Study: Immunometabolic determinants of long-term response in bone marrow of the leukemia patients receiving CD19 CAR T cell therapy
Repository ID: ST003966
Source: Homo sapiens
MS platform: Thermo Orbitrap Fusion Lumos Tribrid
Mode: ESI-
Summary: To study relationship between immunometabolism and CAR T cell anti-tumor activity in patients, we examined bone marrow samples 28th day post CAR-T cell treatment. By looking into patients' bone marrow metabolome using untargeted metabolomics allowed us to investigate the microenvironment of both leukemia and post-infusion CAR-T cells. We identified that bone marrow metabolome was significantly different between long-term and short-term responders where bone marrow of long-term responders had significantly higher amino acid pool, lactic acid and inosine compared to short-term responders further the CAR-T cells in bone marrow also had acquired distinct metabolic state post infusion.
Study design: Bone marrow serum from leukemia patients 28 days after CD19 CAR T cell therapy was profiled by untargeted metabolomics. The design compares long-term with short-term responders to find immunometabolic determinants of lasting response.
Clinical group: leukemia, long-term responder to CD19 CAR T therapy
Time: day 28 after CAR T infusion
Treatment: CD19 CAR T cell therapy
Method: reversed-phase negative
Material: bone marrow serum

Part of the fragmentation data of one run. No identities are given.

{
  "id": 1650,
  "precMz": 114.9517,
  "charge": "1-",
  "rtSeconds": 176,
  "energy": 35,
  "data": [[41.9981, 7], [44.9978, 16], [47.0020, 16], [65.9196, 6], [68.9954, 26], [97.9308, 68], [114.9511, 100]]
}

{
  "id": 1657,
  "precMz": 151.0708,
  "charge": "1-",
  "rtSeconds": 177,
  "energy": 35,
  "data": [[41.9337, 4], [44.0470, 4], [44.9978, 9], [52.9145, 4], [61.0617, 4], [86.0508, 40], [88.0665, 100], [106.0770, 74], [151.0702, 9]]
}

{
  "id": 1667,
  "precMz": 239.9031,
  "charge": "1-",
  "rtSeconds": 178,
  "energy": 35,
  "data": [[62.0868, 99], [72.8973, 90], [93.0207, 99], [95.9593, 99], [114.0722, 100], [128.9970, 90]]
}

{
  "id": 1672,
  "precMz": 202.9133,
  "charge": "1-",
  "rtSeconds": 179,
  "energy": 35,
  "data": [[50.5993, 12], [56.7624, 12], [63.7680, 11], [65.4119, 11], [75.0049, 12], [145.1618, 13], [149.5795, 14], [149.5870, 16], [149.5959, 22], [149.6042, 46], [149.6135, 77], [149.6230, 100], [149.6326, 61], [149.6415, 32], [149.6500, 24], [149.6581, 13], [149.6829, 13], [178.3005, 14]]
}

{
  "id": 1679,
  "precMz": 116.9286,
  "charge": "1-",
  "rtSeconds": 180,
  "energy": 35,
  "data": [[59.0135, 1], [71.0499, 1], [73.0291, 6], [99.9252, 100], [116.9279, 57]]
}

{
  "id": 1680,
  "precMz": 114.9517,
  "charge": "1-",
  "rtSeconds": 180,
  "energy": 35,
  "data": [[41.9982, 13], [43.0185, 6], [44.9977, 18], [47.0020, 20], [68.9953, 36], [91.0617, 6], [96.0997, 7], [97.9308, 82], [114.9510, 100]]
}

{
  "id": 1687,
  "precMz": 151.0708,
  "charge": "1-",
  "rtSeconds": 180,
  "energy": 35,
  "data": [[44.9978, 7], [54.9754, 4], [86.0509, 49], [88.0665, 100], [106.0770, 71], [151.0702, 9]]
}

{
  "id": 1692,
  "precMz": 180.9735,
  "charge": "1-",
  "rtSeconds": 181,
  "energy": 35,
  "data": [[41.9982, 3], [44.9978, 100], [49.0035, 24], [60.0426, 2], [62.0653, 2], [68.9953, 7], [88.0862, 2], [90.9039, 6], [92.9195, 26], [92.9933, 46], [99.0032, 2], [112.9851, 6], [136.9829, 15], [137.0366, 3], [138.0301, 3], [165.9697, 2]]
}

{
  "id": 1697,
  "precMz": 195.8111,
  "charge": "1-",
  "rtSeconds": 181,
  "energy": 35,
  "data": [[49.0212, 15], [49.0792, 15], [60.0532, 17], [61.0593, 27], [61.9880, 20], [88.0146, 24], [88.0479, 56], [89.0208, 59], [89.0542, 24], [90.0271, 22], [112.0144, 28], [113.0208, 52], [113.9551, 19], [114.0272, 28], [116.9294, 14], [136.1609, 15], [160.8414, 100]]
}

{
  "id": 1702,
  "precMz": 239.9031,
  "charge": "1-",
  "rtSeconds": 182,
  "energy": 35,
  "data": [[54.5393, 14], [96.8161, 15], [107.0982, 14], [131.9566, 12], [136.7652, 14], [149.5440, 14], [149.5771, 16], [149.5945, 28], [149.6029, 44], [149.6118, 75], [149.6216, 100], [149.6311, 75], [149.6402, 44], [149.6486, 18], [149.6568, 25], [178.2929, 19], [178.3000, 16], [191.3420, 14]]
}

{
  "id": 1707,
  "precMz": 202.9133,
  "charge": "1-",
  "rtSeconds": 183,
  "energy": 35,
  "data": [[44.9977, 100], [69.8877, 82], [75.0048, 97], [102.0082, 88], [119.8400, 82]]
}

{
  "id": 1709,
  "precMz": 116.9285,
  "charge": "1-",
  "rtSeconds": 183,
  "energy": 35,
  "data": [[73.0290, 6], [99.9252, 100], [116.9279, 57]]
}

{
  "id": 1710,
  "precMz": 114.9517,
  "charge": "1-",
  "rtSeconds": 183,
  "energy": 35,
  "data": [[41.9981, 7], [44.9978, 18], [47.0020, 16], [57.0768, 5], [58.8902, 5], [58.9138, 5], [68.9953, 28], [71.0134, 7], [97.9308, 63], [99.9709, 5], [114.9510, 100]]
}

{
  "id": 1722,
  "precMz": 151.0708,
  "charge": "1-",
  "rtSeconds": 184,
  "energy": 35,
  "data": [[42.9164, 4], [44.9978, 7], [49.0159, 4], [69.9808, 4], [86.0509, 37], [88.0665, 100], [93.0179, 4], [106.0770, 68], [151.0700, 11]]
}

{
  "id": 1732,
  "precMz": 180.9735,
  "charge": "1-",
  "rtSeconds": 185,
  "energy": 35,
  "data": [[44.9978, 100], [49.0035, 28], [51.0748, 2], [68.9954, 5], [73.9132, 2], [90.9039, 5], [92.9195, 26], [92.9933, 41], [96.9598, 3], [112.9852, 5], [128.0459, 2], [136.9829, 18], [146.8215, 2], [155.8104, 2]]
}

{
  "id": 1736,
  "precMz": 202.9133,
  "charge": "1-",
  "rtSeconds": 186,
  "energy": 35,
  "data": [[44.9978, 97], [61.9699, 66], [61.9719, 68], [75.0049, 100], [86.8737, 87], [90.8807, 72], [112.9559, 99], [129.0035, 91], [155.0281, 71]]
}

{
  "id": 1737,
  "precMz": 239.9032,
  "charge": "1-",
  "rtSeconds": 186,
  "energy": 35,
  "data": [[47.9065, 12], [47.9845, 13], [50.3093, 15], [82.6262, 16], [92.3771, 17], [140.6531, 15], [149.5709, 15], [149.5881, 24], [149.5965, 31], [149.6049, 53], [149.6142, 89], [149.6239, 100], [149.6334, 70], [149.6418, 30], [149.6509, 18], [178.2980, 30], [192.6467, 16], [207.6689, 14]]
}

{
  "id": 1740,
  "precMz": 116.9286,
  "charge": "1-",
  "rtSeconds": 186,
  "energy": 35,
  "data": [[71.0498, 2], [73.0290, 5], [99.9252, 100], [116.9279, 57]]
}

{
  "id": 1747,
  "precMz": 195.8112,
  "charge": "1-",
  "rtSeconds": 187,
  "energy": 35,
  "data": [[60.0530, 36], [61.9879, 19], [64.9604, 14], [87.0417, 26], [88.0146, 37], [88.0480, 26], [89.0208, 43], [113.0207, 61], [114.0272, 28], [160.8414, 100], [184.1242, 16]]
}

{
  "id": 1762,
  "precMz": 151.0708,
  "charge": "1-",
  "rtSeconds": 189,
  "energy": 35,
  "data": [[44.9978, 11], [86.0509, 40], [88.0665, 100], [99.0823, 4], [106.0770, 77], [106.9927, 5], [107.0500, 6], [127.8874, 5], [151.0702, 11]]
}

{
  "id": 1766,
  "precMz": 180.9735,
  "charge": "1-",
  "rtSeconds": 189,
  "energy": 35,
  "data": [[44.9977, 100], [46.9468, 2], [46.9767, 2], [49.0035, 28], [49.0264, 2], [62.0616, 2], [68.9953, 6], [90.9039, 5], [92.9195, 23], [92.9933, 44], [112.9850, 5], [136.8851, 2], [136.9830, 20], [142.8498, 2]]
}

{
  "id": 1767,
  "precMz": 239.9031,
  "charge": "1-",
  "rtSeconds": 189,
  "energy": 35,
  "data": [[43.3358, 14], [73.5787, 13], [83.3102, 14], [93.1110, 14], [108.3044, 14], [149.2669, 15], [149.5812, 18], [149.5889, 18], [149.5977, 28], [149.6062, 59], [149.6152, 100], [149.6249, 99], [149.6339, 65], [149.6426, 33], [149.6510, 17], [149.6595, 21], [167.9174, 18], [178.2973, 30]]
}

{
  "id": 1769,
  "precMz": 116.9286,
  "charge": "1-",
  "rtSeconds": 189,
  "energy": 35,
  "data": [[59.0134, 2], [71.0498, 2], [73.0290, 6], [99.9252, 100], [116.9279, 58]]
}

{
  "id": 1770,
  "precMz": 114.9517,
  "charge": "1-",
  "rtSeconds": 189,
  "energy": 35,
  "data": [[41.9981, 7], [44.9978, 14], [47.0020, 16], [68.9953, 24], [97.9308, 53], [109.9030, 5], [114.9510, 100]]
}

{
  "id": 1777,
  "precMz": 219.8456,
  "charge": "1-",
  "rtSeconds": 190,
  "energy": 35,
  "data": [[44.0181, 21], [60.0112, 21], [120.1606, 25], [129.8666, 100], [170.0660, 24]]
}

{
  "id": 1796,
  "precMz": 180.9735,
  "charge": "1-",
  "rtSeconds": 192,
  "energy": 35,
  "data": [[42.0711, 2], [44.9977, 100], [46.9879, 2], [49.0035, 27], [52.9996, 2], [55.9361, 2], [56.0852, 2], [68.9954, 4], [78.9313, 2], [79.0515, 2], [90.9039, 6], [92.9195, 31], [92.9933, 48], [112.9850, 6], [113.0055, 2], [136.9830, 17], [180.9726, 2]]
}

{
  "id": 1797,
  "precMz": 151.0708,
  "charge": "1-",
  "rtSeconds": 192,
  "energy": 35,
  "data": [[44.9978, 11], [46.8994, 4], [48.9721, 5], [63.0027, 6], [66.0787, 4], [86.0509, 43], [88.0665, 100], [97.9470, 4], [106.0770, 72], [109.8955, 4], [115.1478, 5], [129.1045, 4], [134.9681, 3], [151.0700, 9]]
}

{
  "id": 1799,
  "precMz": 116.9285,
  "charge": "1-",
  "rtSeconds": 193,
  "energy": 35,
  "data": [[59.0135, 1], [71.0498, 2], [73.0291, 6], [99.9252, 100], [116.9279, 56]]
}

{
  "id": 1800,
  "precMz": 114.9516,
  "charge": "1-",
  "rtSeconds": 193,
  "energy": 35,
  "data": [[41.9982, 10], [44.9978, 15], [47.0020, 13], [59.0134, 6], [68.9953, 27], [77.0379, 5], [97.9308, 48], [114.9510, 100]]
}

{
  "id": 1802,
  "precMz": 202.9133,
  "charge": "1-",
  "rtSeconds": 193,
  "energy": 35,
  "data": [[47.0094, 68], [81.0439, 77], [112.9561, 100], [146.9834, 89]]
}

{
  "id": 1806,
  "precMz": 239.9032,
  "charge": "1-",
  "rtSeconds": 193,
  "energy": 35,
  "data": [[43.1931, 27], [44.7520, 25], [50.7287, 34], [51.5789, 29], [55.5038, 27], [58.9048, 27], [74.3007, 27], [85.4866, 31], [87.7729, 28], [116.5440, 33], [137.4520, 29], [157.4143, 31], [167.9176, 50], [178.2982, 100]]
}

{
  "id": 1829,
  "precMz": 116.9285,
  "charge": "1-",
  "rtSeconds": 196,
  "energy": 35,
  "data": [[59.0134, 1], [71.0498, 2], [73.0290, 5], [99.9252, 100], [116.9279, 55]]
}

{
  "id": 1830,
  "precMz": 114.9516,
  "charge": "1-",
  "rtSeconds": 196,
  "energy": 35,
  "data": [[41.9981, 11], [44.9979, 10], [47.0020, 22], [68.9953, 28], [97.9308, 45], [114.9510, 100]]
}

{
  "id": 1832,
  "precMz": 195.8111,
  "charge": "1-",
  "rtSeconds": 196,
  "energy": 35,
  "data": [[61.0595, 15], [61.9879, 20], [62.0585, 11], [63.8904, 11], [88.0148, 21], [88.0478, 28], [89.0208, 52], [105.0923, 12], [112.0144, 20], [113.0207, 36], [113.9547, 16], [114.0271, 21], [150.9234, 14], [160.8416, 100]]
}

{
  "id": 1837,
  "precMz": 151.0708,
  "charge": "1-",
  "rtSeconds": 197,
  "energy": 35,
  "data": [[44.9978, 10], [63.0027, 4], [86.0508, 38], [88.0665, 100], [93.0868, 3], [106.0770, 69], [106.1354, 3], [151.0701, 10]]
}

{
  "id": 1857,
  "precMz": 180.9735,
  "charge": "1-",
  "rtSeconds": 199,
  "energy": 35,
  "data": [[40.0691, 2], [44.9977, 100], [49.0035, 23], [68.9954, 5], [74.0060, 2], [90.9040, 5], [90.9683, 2], [92.9194, 23], [92.9933, 39], [100.9588, 2], [112.9851, 5], [123.0663, 2], [136.9092, 2], [136.9829, 17]]
}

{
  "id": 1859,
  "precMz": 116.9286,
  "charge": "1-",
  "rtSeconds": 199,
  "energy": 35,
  "data": [[59.0134, 1], [71.0499, 1], [73.0291, 6], [99.9252, 100], [116.9279, 56]]
}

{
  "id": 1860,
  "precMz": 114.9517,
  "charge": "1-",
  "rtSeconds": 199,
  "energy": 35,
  "data": [[41.9982, 8], [44.9978, 17], [47.0021, 18], [51.9155, 6], [68.9954, 23], [71.0135, 7], [97.9308, 49], [98.0169, 5], [112.0389, 6], [114.9510, 100]]
}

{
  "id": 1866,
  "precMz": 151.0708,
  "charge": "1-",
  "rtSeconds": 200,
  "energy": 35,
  "data": [[41.9981, 4], [44.9978, 8], [50.0646, 4], [63.9368, 4], [71.8857, 4], [86.0508, 40], [88.0665, 100], [106.0769, 69], [107.0498, 4], [151.0697, 11]]
}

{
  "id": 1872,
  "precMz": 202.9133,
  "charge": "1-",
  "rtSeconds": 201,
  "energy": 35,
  "data": [[44.9979, 15], [66.1856, 13], [75.0047, 16], [87.2801, 12], [89.4666, 12], [149.5538, 14], [149.5879, 21], [149.5961, 25], [149.6044, 49], [149.6136, 81], [149.6232, 100], [149.6324, 62], [149.6415, 35], [149.6500, 24], [149.6579, 22], [149.6669, 14], [160.2428, 12], [178.2943, 26]]
}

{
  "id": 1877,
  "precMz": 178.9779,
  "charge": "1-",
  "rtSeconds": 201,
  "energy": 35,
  "data": [[42.9227, 4], [44.9978, 100], [45.0263, 3], [47.0079, 21], [59.0133, 3], [60.9928, 7], [70.9725, 3], [88.9875, 10], [90.9242, 3], [90.9976, 47], [122.9589, 4], [131.9239, 3], [134.9872, 26], [151.1646, 4]]
}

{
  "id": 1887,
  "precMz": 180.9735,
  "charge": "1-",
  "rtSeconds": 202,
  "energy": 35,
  "data": [[42.9582, 2], [44.9978, 100], [46.0466, 2], [49.0035, 33], [61.8856, 2], [66.9951, 2], [68.9953, 6], [86.0397, 3], [90.9039, 7], [92.9195, 24], [92.9933, 50], [112.9851, 6], [127.9096, 2], [136.9093, 3], [136.9829, 20]]
}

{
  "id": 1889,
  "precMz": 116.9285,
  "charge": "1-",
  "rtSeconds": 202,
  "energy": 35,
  "data": [[71.0499, 1], [73.0290, 6], [99.9252, 100], [116.9279, 57]]
}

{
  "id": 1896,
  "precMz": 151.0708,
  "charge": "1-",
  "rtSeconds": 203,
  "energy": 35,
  "data": [[44.9978, 10], [86.0509, 35], [88.0665, 100], [92.9357, 4], [106.0770, 74], [107.0498, 5], [151.0703, 8]]
}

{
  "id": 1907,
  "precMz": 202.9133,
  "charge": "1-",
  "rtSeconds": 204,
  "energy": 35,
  "data": [[42.9350, 69], [44.9978, 100], [52.0019, 72], [93.9643, 84]]
}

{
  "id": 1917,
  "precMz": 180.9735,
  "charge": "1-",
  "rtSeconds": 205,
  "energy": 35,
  "data": [[44.9440, 2], [44.9977, 100], [49.0035, 28], [62.0685, 2], [63.9230, 2], [64.0181, 2], [68.9954, 5], [90.9038, 5], [92.9194, 26], [92.9933, 46], [112.9851, 3], [124.1554, 2], [136.9830, 17]]
}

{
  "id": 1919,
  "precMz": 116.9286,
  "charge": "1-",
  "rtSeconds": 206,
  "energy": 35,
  "data": [[59.0135, 1], [71.0498, 1], [73.0290, 5], [99.9252, 100], [116.9279, 55]]
}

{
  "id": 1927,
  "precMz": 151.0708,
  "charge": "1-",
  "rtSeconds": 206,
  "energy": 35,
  "data": [[44.9978, 7], [56.0564, 4], [86.0508, 35], [86.8785, 3], [88.0665, 100], [90.0864, 5], [102.0434, 5], [106.0770, 71], [135.0161, 4], [151.0701, 11]]
}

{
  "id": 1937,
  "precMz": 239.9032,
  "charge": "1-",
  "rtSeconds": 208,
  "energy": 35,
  "data": [[45.4307, 12], [55.4239, 12], [70.5560, 13], [75.5149, 13], [133.2269, 12], [149.5851, 15], [149.5927, 28], [149.6013, 35], [149.6100, 69], [149.6197, 100], [149.6292, 80], [149.6381, 50], [149.6461, 22], [149.6557, 14], [151.9226, 18], [163.2782, 14], [167.9179, 23], [178.2961, 26]]
}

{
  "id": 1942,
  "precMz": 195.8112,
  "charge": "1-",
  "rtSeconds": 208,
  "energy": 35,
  "data": [[44.9979, 13], [53.0453, 12], [60.0531, 23], [76.0867, 12], [87.0419, 12], [88.0146, 20], [88.0481, 29], [89.0209, 46], [112.0147, 21], [113.0207, 45], [113.9547, 15], [114.0271, 29], [124.1092, 12], [160.8414, 100], [193.9753, 12], [195.8105, 17]]
}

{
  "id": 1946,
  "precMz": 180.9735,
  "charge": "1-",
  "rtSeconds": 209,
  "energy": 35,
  "data": [[44.9978, 100], [49.0035, 25], [50.9615, 2], [68.9955, 4], [79.9892, 2], [84.9155, 2], [90.9039, 5], [92.9195, 22], [92.9933, 47], [112.9851, 5], [115.0952, 2], [129.9673, 2], [136.9830, 20], [156.9747, 2]]
}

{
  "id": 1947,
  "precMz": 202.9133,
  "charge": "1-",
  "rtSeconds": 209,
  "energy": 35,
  "data": [[44.9978, 60], [75.0048, 100], [84.0767, 49], [116.9960, 44], [189.1882, 57], [199.1221, 43]]
}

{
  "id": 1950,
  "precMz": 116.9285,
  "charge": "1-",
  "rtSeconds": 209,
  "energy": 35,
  "data": [[71.0498, 2], [73.0290, 4], [99.9252, 100], [116.9279, 57]]
}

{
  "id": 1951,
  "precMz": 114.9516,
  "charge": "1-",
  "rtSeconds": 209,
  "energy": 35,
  "data": [[41.9982, 10], [44.9977, 18], [47.0020, 17], [51.0163, 6], [68.9953, 19], [71.0498, 7], [82.8700, 6], [97.9308, 70], [114.9510, 100]]
}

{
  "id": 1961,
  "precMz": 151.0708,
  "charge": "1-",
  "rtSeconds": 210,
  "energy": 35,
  "data": [[44.9978, 7], [68.8955, 4], [86.0509, 39], [88.0665, 100], [106.0770, 66], [151.0704, 6]]
}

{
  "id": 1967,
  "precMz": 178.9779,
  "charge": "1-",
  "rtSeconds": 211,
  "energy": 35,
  "data": [[44.9977, 100], [47.0078, 20], [59.0134, 4], [60.9927, 6], [86.0448, 3], [88.9875, 9], [90.9976, 47], [92.9955, 3], [94.9926, 3], [134.9872, 26]]
}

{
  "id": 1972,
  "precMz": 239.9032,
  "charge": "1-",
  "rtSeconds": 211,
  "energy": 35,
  "data": [[50.9290, 11], [72.2839, 12], [82.4346, 11], [130.8128, 13], [149.5661, 13], [149.5834, 22], [149.5923, 18], [149.6004, 38], [149.6095, 64], [149.6188, 100], [149.6285, 75], [149.6375, 47], [149.6461, 21], [149.6543, 15], [149.6715, 14], [178.2982, 28]]
}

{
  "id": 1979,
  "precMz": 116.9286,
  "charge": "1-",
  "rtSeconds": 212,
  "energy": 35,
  "data": [[71.0499, 1], [73.0290, 7], [99.9252, 100], [116.9279, 58]]
}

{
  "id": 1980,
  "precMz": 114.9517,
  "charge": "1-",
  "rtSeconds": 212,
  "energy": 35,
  "data": [[41.9981, 9], [44.9978, 18], [47.0020, 19], [68.9954, 20], [97.9308, 61], [114.9510, 100]]
}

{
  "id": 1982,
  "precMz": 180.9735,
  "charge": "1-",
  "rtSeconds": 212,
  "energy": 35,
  "data": [[44.9977, 100], [49.0035, 27], [68.9957, 2], [89.9912, 2], [90.9037, 6], [92.9195, 25], [92.9933, 41], [110.9093, 2], [112.9850, 6], [136.9093, 3], [136.9829, 20]]
}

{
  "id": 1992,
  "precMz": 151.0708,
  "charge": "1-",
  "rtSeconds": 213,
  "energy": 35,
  "data": [[44.9978, 7], [47.9689, 4], [63.0028, 6], [69.0967, 4], [86.0509, 39], [88.0665, 100], [92.0264, 6], [106.0770, 66], [138.8361, 4], [151.0704, 8]]
}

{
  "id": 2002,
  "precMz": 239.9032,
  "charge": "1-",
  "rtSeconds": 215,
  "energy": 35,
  "data": [[44.0357, 85], [54.0835, 71], [80.0614, 72], [151.9226, 100], [186.9609, 82], [199.0282, 77]]
}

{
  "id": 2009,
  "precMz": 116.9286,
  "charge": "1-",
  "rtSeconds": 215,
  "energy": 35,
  "data": [[71.0499, 1], [73.0291, 7], [99.9252, 100], [116.9279, 64]]
}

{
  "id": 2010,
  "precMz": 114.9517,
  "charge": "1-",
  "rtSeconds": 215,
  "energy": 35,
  "data": [[41.9982, 8], [44.9979, 9], [47.0020, 23], [61.9615, 5], [68.9953, 28], [71.0500, 7], [85.9442, 4], [97.9308, 53], [114.9510, 100]]
}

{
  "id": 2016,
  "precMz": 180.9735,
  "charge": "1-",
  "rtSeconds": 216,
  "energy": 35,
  "data": [[44.9978, 100], [45.9675, 2], [49.0035, 26], [68.9954, 3], [90.9039, 4], [92.9195, 21], [92.9933, 46], [100.9881, 2], [112.9852, 5], [131.0574, 2], [136.9094, 3], [136.9829, 18]]
}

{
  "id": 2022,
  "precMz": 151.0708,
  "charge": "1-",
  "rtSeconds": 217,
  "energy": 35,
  "data": [[44.9978, 9], [52.8949, 4], [64.9939, 3], [65.0637, 3], [86.0509, 35], [88.0665, 100], [94.9567, 4], [103.1091, 3], [106.0770, 59], [149.1575, 3], [151.0700, 10]]
}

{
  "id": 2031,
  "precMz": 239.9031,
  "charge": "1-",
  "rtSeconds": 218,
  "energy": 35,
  "data": [[43.7455, 44], [45.5997, 44], [45.8883, 44], [47.1391, 48], [54.9194, 52], [55.6724, 57], [59.5369, 45], [68.0856, 52], [71.6201, 51], [89.3457, 56], [119.9510, 63], [132.5089, 51], [140.5411, 52], [163.7763, 53], [178.2993, 100], [181.5731, 60], [182.4165, 56]]
}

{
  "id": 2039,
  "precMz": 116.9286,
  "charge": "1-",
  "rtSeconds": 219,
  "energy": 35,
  "data": [[71.0498, 2], [73.0290, 7], [99.9252, 100], [116.9279, 57]]
}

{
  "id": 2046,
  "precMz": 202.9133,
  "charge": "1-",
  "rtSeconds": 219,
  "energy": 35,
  "data": [[44.9978, 100], [75.0049, 69], [109.9315, 53], [137.0608, 49], [178.8401, 56], [195.7930, 56]]
}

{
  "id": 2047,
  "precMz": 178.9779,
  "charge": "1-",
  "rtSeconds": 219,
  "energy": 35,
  "data": [[44.9977, 100], [47.0078, 21], [50.0800, 3], [59.0134, 4], [60.9927, 4], [78.0024, 2], [84.9902, 3], [88.9875, 9], [90.9976, 42], [94.9926, 4], [101.0073, 2], [134.9873, 20], [136.8604, 2], [158.0255, 3]]
}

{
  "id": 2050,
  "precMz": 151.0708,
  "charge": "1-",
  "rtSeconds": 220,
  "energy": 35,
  "data": [[44.9978, 8], [51.0102, 4], [58.0744, 4], [83.1155, 4], [86.0508, 37], [88.0665, 100], [106.0770, 66], [151.0701, 10]]
}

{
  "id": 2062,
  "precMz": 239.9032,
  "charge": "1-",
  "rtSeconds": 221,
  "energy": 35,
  "data": [[48.1430, 12], [52.3023, 12], [64.1932, 12], [66.8269, 12], [120.7375, 12], [149.5871, 18], [149.5950, 27], [149.6036, 48], [149.6128, 69], [149.6225, 100], [149.6319, 65], [149.6406, 33], [149.6492, 19], [149.6574, 19], [149.6831, 12], [167.9175, 19], [178.2949, 35]]
}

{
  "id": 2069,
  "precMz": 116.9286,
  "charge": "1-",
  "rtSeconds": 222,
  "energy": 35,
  "data": [[59.0136, 1], [73.0290, 7], [99.9252, 100], [116.9279, 56]]
}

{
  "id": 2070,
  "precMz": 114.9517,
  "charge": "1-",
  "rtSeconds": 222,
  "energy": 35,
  "data": [[41.9981, 7], [44.9978, 12], [47.0020, 14], [57.0834, 4], [68.9953, 16], [78.0627, 4], [97.9308, 46], [97.9346, 10], [114.9510, 100]]
}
